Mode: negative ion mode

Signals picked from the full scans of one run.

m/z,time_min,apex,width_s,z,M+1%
831.050,13.72,3.6e4,13,1,48
831.256,13.72,3.0e4,12,1,33
831.220,13.72,2.7e4,13,1,48
831.847,13.72,2.1e4,13,1,41
774.607,13.72,2.1e4,8,-,-
832.019,13.72,1.7e4,10,-,-
832.123,13.72,1.6e4,12,-,-
832.160,13.72,1.4e4,10,3,92
828.977,13.75,1.8e5,13,2,63
836.704,13.75,1.3e5,12,1,57
800.623,13.75,1.0e5,10,1,50
829.446,13.75,8.9e4,15,3,208
770.613,13.75,8.7e4,10,-,-
830.016,13.75,8.7e4,15,2,50
811.462,13.75,8.2e4,10,1,61
811.248,13.75,7.9e4,7,1,60
811.013,13.75,7.2e4,8,1,77
811.428,13.75,6.7e4,12,1,58
811.329,13.75,6.2e4,12,1,55
830.216,13.75,6.2e4,15,3,86
812.032,13.75,5.9e4,12,2,97
830.279,13.75,5.7e4,15,2,120
812.069,13.75,5.5e4,10,2,107
830.631,13.75,5.4e4,10,-,-
812.130,13.75,5.3e4,10,3,94
811.363,13.75,5.2e4,12,1,73
812.197,13.75,5.0e4,10,3,113
811.196,13.75,4.8e4,10,3,172
830.385,13.75,4.6e4,13,1,40
812.161,13.75,4.4e4,10,3,95
744.630,13.75,4.2e4,12,-,-
830.250,13.75,3.9e4,15,3,130
812.297,13.75,3.8e4,10,-,-
813.135,13.75,3.6e4,8,3,125
831.288,13.75,3.0e4,12,1,36
796.628,13.75,2.8e4,7,-,-
831.600,13.75,2.2e4,10,-,-
831.811,13.75,2.2e4,12,1,47
831.778,13.75,2.1e4,8,-,-
831.882,13.75,1.9e4,12,-,-
831.529,13.75,1.8e4,13,-,-
646.663,13.75,1.7e4,10,-,-
809.629,13.75,1.5e4,10,-,-
179.056,13.75,1.4e4,10,-,-
771.635,13.78,1.4e5,10,1,50
311.297,13.78,1.1e5,12,1,22
801.687,13.78,8.3e4,8,1,45
813.029,13.78,7.4e4,8,2,54
811.394,13.78,6.3e4,12,1,57
832.669,13.78,5.5e4,15,1,40
841.589,13.78,3.8e4,8,3,111
811.294,13.78,3.8e4,10,-,-
813.203,13.78,3.7e4,10,3,108
812.228,13.78,3.4e4,10,3,170
841.521,13.78,3.2e4,8,3,111
841.352,13.78,2.7e4,7,2,128
811.160,13.78,2.6e4,8,3,217
842.230,13.78,2.4e4,7,-,-
841.089,13.78,2.4e4,8,3,120
840.987,13.78,2.3e4,8,-,-
842.362,13.78,2.0e4,7,2,137
896.725,13.78,1.3e4,7,-,-
813.752,13.80,1.9e5,8,1,21
888.713,13.80,1.7e5,25,1,51
812.915,13.80,1.3e5,7,1,27
900.720,13.80,1.1e5,12,-,-
902.697,13.80,8.2e4,12,-,-
660.634,13.80,7.7e4,10,1,49
840.917,13.80,7.5e4,8,1,56
841.486,13.80,4.5e4,8,3,189
813.405,13.80,4.3e4,10,1,42
622.617,13.80,4.3e4,12,1,42
813.267,13.80,4.3e4,10,3,82
813.167,13.80,4.0e4,8,3,101
949.672,13.80,3.7e4,8,1,61
813.439,13.80,3.6e4,10,-,-
813.573,13.80,3.6e4,10,2,80
814.045,13.80,3.5e4,10,2,64
841.991,13.80,3.3e4,7,-,-
814.108,13.80,3.1e4,8,-,-
842.094,13.80,3.0e4,7,2,152
842.027,13.80,2.9e4,8,-,-
736.633,13.80,2.7e4,8,-,-
814.177,13.80,2.7e4,8,3,92
814.145,13.80,2.5e4,10,3,83
866.713,13.80,2.2e4,10,-,-
682.639,13.80,2.1e4,8,-,-
814.277,13.80,2.0e4,10,-,-
814.313,13.80,2.0e4,8,2,121
814.243,13.80,1.9e4,8,3,121
666.643,13.83,1.9e5,15,1,38
891.693,13.83,1.8e5,17,1,52
903.695,13.83,1.8e5,10,-,-
758.656,13.83,1.8e5,8,1,39
900.678,13.83,1.6e5,10,1,55
814.646,13.83,1.2e5,8,1,39
758.689,13.83,1.2e5,8,1,39
784.674,13.83,1.1e5,10,1,57
694.639,13.83,1.0e5,10,1,49
784.707,13.83,6.7e4,9,1,54
1026.872,13.83,4.5e4,7,-,-
1026.914,13.83,3.7e4,7,-,-
848.668,13.83,3.6e4,29,1,51
784.773,13.83,2.7e4,7,-,-
850.680,13.83,2.7e4,12,-,-
758.820,13.83,2.6e4,7,-,-
337.312,13.83,2.3e4,12,-,-
726.665,13.83,2.2e4,8,-,-
727.619,13.83,1.7e4,12,-,-
884.725,13.86,1.9e5,12,1,57
1052.797,13.86,1.4e5,9,1,64
916.711,13.86,8.5e4,8,-,-
824.752,13.86,7.7e4,9,1,50
1072.814,13.86,5.6e4,9,1,76
824.785,13.86,5.3e4,9,1,54
824.822,13.86,4.6e4,7,-,-
899.692,13.86,3.4e4,12,-,-
846.673,13.86,3.0e4,19,-,-
1123.787,13.86,2.8e4,7,1,83
824.852,13.86,2.7e4,7,-,-
862.693,13.86,2.3e4,10,-,-
1098.830,13.86,2.2e4,7,-,-
844.613,13.86,2.1e4,17,1,64
1124.844,13.86,2.0e4,7,-,-
1114.827,13.86,1.7e4,9,-,-
854.967,13.89,1.3e5,7,1,28
636.631,13.89,9.7e4,10,1,40
696.652,13.89,4.9e4,12,1,46
855.474,13.89,4.7e4,7,2,79
855.611,13.89,4.7e4,9,3,120
855.297,13.89,4.7e4,7,3,80
856.115,13.89,4.5e4,7,2,71
855.508,13.89,4.2e4,7,3,236
855.542,13.89,4.1e4,7,2,114
856.009,13.89,3.7e4,7,2,65
935.694,13.89,3.7e4,10,1,89
855.005,13.89,3.6e4,9,3,82
845.682,13.89,3.0e4,17,-,-
856.263,13.89,3.0e4,7,-,-
856.298,13.89,2.8e4,7,-,-
858.630,13.89,2.8e4,14,-,-
878.692,13.89,2.8e4,12,-,-
856.437,13.89,2.6e4,7,2,101
856.190,13.89,2.6e4,7,-,-
855.235,13.89,2.5e4,7,3,198
856.473,13.89,2.4e4,7,3,240
856.400,13.89,2.4e4,7,-,-
855.107,13.89,2.2e4,7,3,170
1004.775,13.89,2.1e4,7,-,-
855.041,13.89,1.9e4,7,3,192
914.735,13.92,2.0e5,10,1,57
880.730,13.92,1.5e5,10,1,58
674.649,13.92,1.3e5,9,1,47
1047.745,13.92,7.8e4,9,1,67
1040.798,13.92,6.8e4,10,1,63
1073.762,13.92,6.2e4,9,1,68
1012.782,13.92,5.8e4,9,-,-
1014.698,13.92,4.6e4,10,1,67
856.876,13.92,3.8e4,9,-,-
826.832,13.92,3.3e4,17,-,-
856.227,13.92,3.2e4,7,-,-
856.078,13.92,3.2e4,7,2,97
1078.809,13.92,3.0e4,10,1,61
1011.780,13.92,2.8e4,9,-,-
959.737,13.92,2.8e4,10,1,51
943.727,13.92,2.5e4,9,-,-
1010.787,13.92,2.4e4,7,-,-
912.745,13.92,1.9e4,7,-,-
986.760,13.92,1.9e4,7,-,-
424.381,13.92,1.8e4,54,-,-
938.764,13.95,1.3e5,9,1,60
964.780,13.95,1.1e5,9,1,66
988.776,13.95,6.2e4,17,1,66
802.638,13.95,5.7e4,14,1,48
678.644,13.95,5.4e4,12,1,51
1014.792,13.95,4.5e4,17,-,-
711.630,13.95,4.4e4,9,-,-
392.391,13.95,3.4e4,10,-,-
734.671,13.95,3.0e4,7,-,-
946.726,13.95,3.0e4,7,1,63
882.703,13.95,2.3e4,9,-,-
883.702,13.95,2.2e4,9,-,-
898.740,13.98,1.9e5,10,1,58
890.683,13.98,1.9e5,39,-,-
885.711,13.98,1.6e5,9,-,-
365.344,13.98,1.3e5,14,1,28
477.345,13.98,7.7e4,10,-,-
956.739,13.98,5.4e4,10,1,69
838.838,13.98,3.9e4,7,-,-
933.699,13.98,3.1e4,14,-,-
797.660,13.98,3.1e4,17,-,-
934.709,13.98,3.0e4,9,-,-
864.730,13.98,2.0e4,7,-,-
1038.797,13.98,1.5e4,7,-,-
635.582,13.98,1.4e4,7,-,-
1100.845,14.00,2.1e5,10,1,81
982.790,14.00,8.9e4,9,1,63
680.658,14.00,5.5e4,14,1,46
835.634,14.00,2.0e4,24,-,-
836.650,14.00,1.7e4,9,-,-
